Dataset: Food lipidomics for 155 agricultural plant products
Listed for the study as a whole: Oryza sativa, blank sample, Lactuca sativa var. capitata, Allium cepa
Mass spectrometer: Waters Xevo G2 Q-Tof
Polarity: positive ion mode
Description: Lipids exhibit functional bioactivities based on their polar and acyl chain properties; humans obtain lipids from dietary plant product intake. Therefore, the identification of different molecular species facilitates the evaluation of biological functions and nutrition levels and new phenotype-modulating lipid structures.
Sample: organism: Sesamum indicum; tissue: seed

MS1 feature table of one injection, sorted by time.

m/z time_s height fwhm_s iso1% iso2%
903.841 737 6.5e2 2 - -
413.271 738 8.0e2 1 - -
405.263 738 5.0e2 3 - -
393.297 738 4.2e2 2 - -
444.404 738 8.5e2 3 47 -
478.368 738 4.2e2 3 - -
400.344 738 7.1e2 1 - -
163.133 738 5.3e2 2 - -
824.761 738 8.1e2 3 - -
309.225 738 7.4e2 4 - -
267.148 738 3.8e2 1 - -
237.167 739 6.3e2 4 - -
329.010 739 4.1e2 2 - -
1068.996 739 4.0e2 3 - -
205.088 739 3.7e2 3 - -
151.097 739 9.1e2 8 - -
477.369 739 8.8e2 10 - -
144.981 739 5.8e2 3 - -
902.827 739 4.8e2 3 - -
899.805 739 4.1e2 2 - -
809.729 739 4.0e2 2 - -
164.959 739 3.7e2 7 - -
171.135 739 5.5e2 2 - -
797.740 739 4.0e2 5 - -
371.326 740 8.4e2 2 - -
328.270 740 5.8e2 2 - -
433.314 740 4.8e2 3 - -
478.356 740 3.6e2 1 - -
267.144 740 6.8e2 1 - -
338.343 740 6.5e2 4 - -
130.049 740 5.5e2 2 - -
199.171 740 5.0e2 2 - -
157.132 740 4.5e2 4 - -
127.112 740 4.0e2 4 - -
433.296 740 9.8e2 2 - -
850.772 740 5.0e2 2 - -
504.335 740 4.6e2 2 - -
279.094 740 4.1e2 2 - -
824.746 740 3.6e2 3 - -
899.788 741 4.8e2 2 - -
782.702 741 4.6e2 1 - -
874.788 741 6.4e2 2 - -
100.074 741 6.3e2 2 - -
517.297 741 5.5e2 1 - -
796.740 741 4.3e2 2 - -
139.052 741 4.2e2 2 - -
900.814 741 9.7e2 2 - -
441.299 741 6.3e2 3 - -
794.708 741 4.0e2 4 - -
293.200 741 3.7e2 2 - -
371.307 742 8.6e2 4 - -
152.071 742 8.5e2 2 - -
309.234 742 7.4e2 3 - -
393.286 742 7.1e2 1 - -
519.293 742 6.2e2 2 - -
902.815 742 6.2e2 3 82 -
111.091 742 4.9e2 3 - -
187.127 742 4.1e2 3 - -
848.764 742 4.8e2 2 - -
400.336 742 4.6e2 2 - -
449.341 742 1.1e3 2 - -
1030.963 742 6.6e2 1 50 -
226.180 742 4.6e2 5 - -
485.431 742 3.7e2 2 - -
103.110 743 1.3e3 3 - -
796.712 743 5.7e2 2 - -
808.733 743 3.5e2 2 - -
156.113 743 6.0e2 4 - -
900.795 743 9.0e2 3 - -
371.315 743 8.6e2 3 - -
400.353 743 6.1e2 2 - -
836.768 743 5.2e2 2 - -
485.424 743 5.1e2 2 - -
244.189 743 4.8e2 2 - -
783.725 743 4.6e2 1 - -
237.174 744 5.5e2 2 - -
1030.978 744 4.0e2 3 - -
182.189 744 3.9e2 2 - -
111.095 744 3.8e2 3 - -
195.119 744 9.0e2 2 - -
898.810 744 5.2e2 2 - -
418.240 744 5.1e2 7 - -
293.171 744 6.0e2 2 - -
198.161 744 5.9e2 4 - -
810.741 744 5.7e2 1 - -
441.294 744 5.4e2 3 - -
421.324 745 1.2e3 2 - -
444.402 745 1.0e3 6 - -
433.332 745 7.1e2 4 - -
901.791 745 5.9e2 4 - -
171.131 745 5.8e2 3 - -
401.220 745 4.9e2 3 - -
346.272 745 3.6e2 1 - -
824.761 745 8.0e2 1 - -
822.751 745 6.9e2 2 - -
517.293 745 5.8e2 5 - -
207.161 745 5.7e2 3 - -
125.931 745 4.7e2 5 - -
219.172 745 4.4e2 2 - -
428.379 745 7.1e2 5 - -
195.124 745 1.2e3 2 - -
167.036 745 6.0e2 7 - -
187.124 745 5.7e2 3 - -
405.266 745 5.3e2 2 - -
518.281 745 5.3e2 2 - -
267.146 745 4.7e2 4 - -
768.705 745 4.4e2 1 - -
900.810 746 7.0e2 2 - -
205.081 746 6.6e2 2 - -
850.790 746 5.3e2 4 - -
445.409 746 4.7e2 2 - -
171.107 746 3.7e2 3 - -
810.754 746 7.0e2 2 - -
477.372 746 6.0e2 4 - -
267.140 746 4.3e2 4 - -
130.053 746 4.1e2 1 - -
133.087 746 3.7e2 1 - -
371.317 747 7.6e2 2 - -
237.164 747 6.4e2 4 - -
151.096 747 1.1e3 5 - -
1019.983 747 9.5e2 4 - -
371.314 747 9.5e2 8 - -
237.174 747 7.9e2 3 - -
295.185 747 6.6e2 2 - -
397.299 747 5.8e2 2 - -
261.153 747 3.6e2 1 - -
309.227 747 8.5e2 14 - -
171.134 747 6.5e2 1 - -
193.144 748 1.1e3 2 - -
441.301 748 8.1e2 3 - -
899.774 748 7.1e2 1 - -
207.153 748 4.6e2 2 - -
111.091 748 4.6e2 5 - -
114.092 748 7.5e2 14 - -
150.027 748 3.6e2 3 - -
848.786 748 5.2e2 1 - -
400.345 748 4.7e2 3 - -
182.191 748 3.9e2 3 - -
794.719 749 4.7e2 4 - -
875.766 749 3.5e2 4 - -
103.111 749 1.1e3 2 - -
863.774 749 6.5e2 2 - -
782.711 749 3.8e2 9 - -
413.266 749 8.0e2 2 - -
450.348 749 7.5e2 2 - -
900.800 749 7.2e2 3 56 -
309.233 749 6.8e2 3 - -
117.092 749 4.8e2 4 - -
199.172 749 6.4e2 6 - -
1046.002 749 4.5e2 4 - -
1044.975 750 8.7e2 3 - -
166.960 750 6.1e2 2 - -
267.149 750 5.1e2 2 - -
207.162 750 5.0e2 2 - -
327.008 750 3.9e2 2 - -
850.758 750 3.6e2 2 - -
824.771 750 6.2e2 6 - -
901.808 750 5.8e2 2 - -
280.169 750 4.3e2 2 - -
171.151 751 1.4e3 3 - -
1019.944 751 7.4e2 2 - -
477.388 751 6.8e2 1 - -
293.178 751 6.2e2 4 - -
167.036 751 6.1e2 5 - -
428.375 751 5.8e2 2 - -
273.215 751 4.9e2 3 - -
478.369 751 4.3e2 2 - -
205.090 751 3.9e2 3 - -
811.743 751 3.6e2 2 - -
876.786 751 1.1e3 2 - -
444.397 751 6.2e2 3 - -
237.171 751 4.7e2 3 - -
449.331 751 9.7e2 2 - -
900.803 751 8.5e2 2 - -
111.095 751 4.5e2 3 - -
1045.970 751 4.2e2 2 - -
171.128 751 3.7e2 3 - -
413.265 752 5.8e2 2 - -
517.300 752 4.0e2 3 - -
129.104 752 1.6e3 13 - -
796.725 752 6.3e2 4 - -
338.341 752 6.1e2 2 - -
413.255 752 5.2e2 2 - -
477.367 752 9.2e2 6 - -
335.211 752 5.4e2 2 - -
267.144 752 3.9e2 4 - -
371.324 752 5.9e2 2 - -
444.414 752 5.1e2 5 - -
199.168 752 4.4e2 2 - -
117.096 752 3.9e2 1 - -
413.274 753 5.7e2 3 - -
450.360 753 3.9e2 2 - -
903.821 753 7.2e2 1 37 -
824.756 753 6.8e2 4 - -
309.221 753 1.3e3 3 - -
898.783 753 6.7e2 7 57 -
876.802 753 5.1e2 4 66 -
275.258 753 4.1e2 2 - -
1045.977 753 3.8e2 2 85 -
1044.988 753 6.4e2 3 - -
